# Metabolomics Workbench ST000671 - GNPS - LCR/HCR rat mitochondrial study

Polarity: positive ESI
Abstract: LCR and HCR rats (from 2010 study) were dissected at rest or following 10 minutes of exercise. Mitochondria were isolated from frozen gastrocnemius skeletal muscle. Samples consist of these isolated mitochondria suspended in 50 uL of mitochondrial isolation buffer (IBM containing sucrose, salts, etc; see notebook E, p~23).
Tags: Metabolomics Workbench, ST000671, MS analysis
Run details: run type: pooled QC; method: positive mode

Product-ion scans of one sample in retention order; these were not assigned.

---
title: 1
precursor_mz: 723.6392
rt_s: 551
mass: [59.058,59.065,249.257,551.325,663.432,723.650]
height: [1.8,6.0,4.9,7.3,12.1,100.0]

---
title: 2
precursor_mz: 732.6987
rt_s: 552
mass: [88.114,133.089,177.111,184.071,184.081,371.353,696.582,697.617,732.702]
height: [14.3,7.1,2.3,22.9,3.6,11.9,16.3,2.3,100.0]

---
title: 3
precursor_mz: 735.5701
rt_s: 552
mass: [368.345,370.355,636.684,735.577]
height: [7.1,21.2,6.2,100.0]

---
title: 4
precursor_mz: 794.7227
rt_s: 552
mass: [102.129,104.104,132.135,137.042,184.073,696.562,696.592,712.565,734.550,756.603,777.542]
height: [21.6,10.9,39.3,25.1,58.1,7.1,7.1,100.0,47.2,22.1,14.9]

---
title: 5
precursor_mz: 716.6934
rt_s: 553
mass: [59.063,609.266,716.694]
height: [13.2,3.6,100.0]

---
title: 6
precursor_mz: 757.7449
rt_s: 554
mass: [55.056,83.087,100.113,337.248,338.247,697.589,757.743]
height: [1.6,2.7,32.4,8.3,7.2,19.8,100.0]

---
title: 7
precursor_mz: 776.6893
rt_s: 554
mass: [88.079,88.113,184.075,716.461,776.686]
height: [4.6,18.3,4.4,8.7,100.0]

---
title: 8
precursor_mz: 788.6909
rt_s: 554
mass: [100.114,184.074,185.077,341.177,359.186,467.410,489.394,491.404,517.405,571.486,599.499,788.682]
height: [6.2,26.8,3.0,1.3,2.2,1.5,2.3,4.7,1.6,2.8,3.4,100.0]

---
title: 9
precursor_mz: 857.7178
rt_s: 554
mass: [184.073,185.078,547.467,574.494,575.466,600.510,756.628,762.510,762.537,774.541,774.574,792.561,839.715,857.722]
height: [10.5,2.8,2.7,2.1,2.1,4.3,3.6,5.2,2.4,7.2,2.4,5.3,3.4,100.0]

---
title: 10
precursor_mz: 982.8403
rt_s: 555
mass: [88.114,325.133,577.513,603.545,613.491,881.718,897.751,929.758,947.790,982.843]
height: [7.5,1.6,1.6,2.8,1.7,2.0,6.7,1.4,4.6,100.0]

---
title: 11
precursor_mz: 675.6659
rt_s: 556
mass: [360.354,640.631,675.666]
height: [17.3,100.0,11.2]

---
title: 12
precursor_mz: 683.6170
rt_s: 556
mass: [279.231,315.188,360.337,367.336,368.343,369.357,370.358,640.650,648.585]
height: [7.1,7.6,4.0,36.6,28.5,68.5,100.0,5.4,58.3]

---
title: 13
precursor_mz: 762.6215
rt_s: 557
mass: [184.077,245.240,463.377,465.396,467.411,489.385,491.413,517.421,519.428,519.446,545.443,545.457,547.478,573.491,575.504,601.524,680.622,727.616,745.626,745.657]
height: [15.4,5.9,56.5,100.0,17.2,9.9,47.7,20.2,8.0,5.1,6.4,23.1,16.7,28.4,18.0,45.4,45.4,12.2,20.3,17.1]

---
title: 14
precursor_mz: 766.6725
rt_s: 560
mass: [88.114,100.113,102.129,184.073,369.348,581.549,681.616,749.630,766.672]
height: [10.3,0.6,1.4,1.6,0.5,1.2,0.9,0.6,100.0]

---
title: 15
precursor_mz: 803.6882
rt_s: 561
mass: [413.266,803.681]
height: [100.0,20.9]

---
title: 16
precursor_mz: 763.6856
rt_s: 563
mass: [100.114,184.071,185.077,295.236,314.282,463.368,464.397,465.386,465.399,466.401,467.405,468.417,489.395,490.394,490.418,522.457,545.463,548.480,549.482,574.503,575.493,575.516,576.492,576.511,602.528,603.546,604.532,746.644]
height: [38.0,42.8,16.1,37.0,15.3,27.8,13.9,13.9,13.9,52.5,25.6,34.9,100.0,57.2,14.3,19.7,40.2,15.1,15.1,15.5,15.5,12.5,58.3,65.3,42.3,26.4,63.5,44.1]

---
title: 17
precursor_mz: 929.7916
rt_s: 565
mass: [59.065,593.257,603.540,787.613,832.516,832.557,864.631,869.585,869.643,894.647,894.714,912.741,929.790]
height: [1.0,2.0,1.9,1.1,2.7,0.8,0.8,0.9,2.6,1.2,2.6,2.3,100.0]

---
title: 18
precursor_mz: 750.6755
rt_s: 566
mass: [88.080,88.114,748.274,750.675]
height: [1.0,18.0,1.0,100.0]

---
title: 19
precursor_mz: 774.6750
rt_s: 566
mass: [88.117,184.067,184.075,518.496,551.514,774.676]
height: [17.3,4.7,9.5,5.3,5.5,100.0]

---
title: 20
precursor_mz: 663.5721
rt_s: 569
mass: [135.110,161.136,277.212,295.227,369.349,495.268,607.387,663.566]
height: [5.5,4.3,9.8,33.7,100.0,7.0,5.2,51.9]

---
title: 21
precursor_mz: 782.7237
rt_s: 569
mass: [88.114,184.073,551.507,599.498,723.485,782.735]
height: [9.2,100.0,11.8,36.0,17.4,11.6]

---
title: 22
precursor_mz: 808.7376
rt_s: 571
mass: [88.113,184.074,495.433,495.446,505.287,523.461,523.482,549.474,551.500,563.476,577.521,625.511,749.493,749.517,757.596,769.611,773.604,791.668,808.730]
height: [16.1,16.0,2.4,1.9,1.5,3.9,2.5,8.1,10.3,1.5,30.0,13.6,5.9,6.7,1.8,2.4,8.0,5.4,100.0]

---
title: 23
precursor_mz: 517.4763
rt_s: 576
mass: [123.123,480.936,517.474]
height: [4.2,24.7,100.0]

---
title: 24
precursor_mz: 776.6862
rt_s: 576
mass: [88.113,100.113,184.071,491.412,505.427,575.491,575.511,591.376,716.436,716.465,716.506,758.768,776.678]
height: [5.2,3.3,5.3,2.8,1.5,7.9,3.1,4.8,8.8,15.8,8.8,9.0,100.0]

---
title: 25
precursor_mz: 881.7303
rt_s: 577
mass: [59.063,184.075,796.589,796.612,796.652,881.725]
height: [6.7,11.3,2.6,22.9,61.8,100.0]

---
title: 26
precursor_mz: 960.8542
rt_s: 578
mass: [88.113,615.499,625.522,647.506,649.519,651.540,673.505,796.624,907.778,925.780,943.685,943.748,943.792]
height: [6.8,10.4,10.5,10.7,100.0,10.7,7.3,5.9,4.2,36.3,4.3,19.4,11.5]

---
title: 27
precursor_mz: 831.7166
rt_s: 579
mass: [59.063,184.078,746.615,831.719]
height: [3.3,1.5,3.0,100.0]

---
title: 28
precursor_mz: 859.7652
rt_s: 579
mass: [59.062,59.068,60.081,184.071,599.506,758.558,758.601,781.576,842.703]
height: [33.5,8.6,14.2,35.6,22.5,88.6,25.3,25.7,100.0]

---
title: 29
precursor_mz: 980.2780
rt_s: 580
mass: [221.082,266.997,281.051,281.066,341.019,341.027,355.068,429.087,489.069,503.108,895.683,898.683,963.724,963.752,980.286]
height: [4.9,2.6,10.4,3.6,5.9,1.0,15.7,4.4,4.7,6.0,1.6,11.2,11.6,1.7,100.0]

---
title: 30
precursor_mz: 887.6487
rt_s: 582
mass: [88.115,573.491,575.503,576.503,578.514,600.508,870.697,870.723,870.754,884.888,887.652]
height: [3.3,8.1,59.3,71.5,3.7,7.6,7.6,16.0,3.1,3.1,100.0]
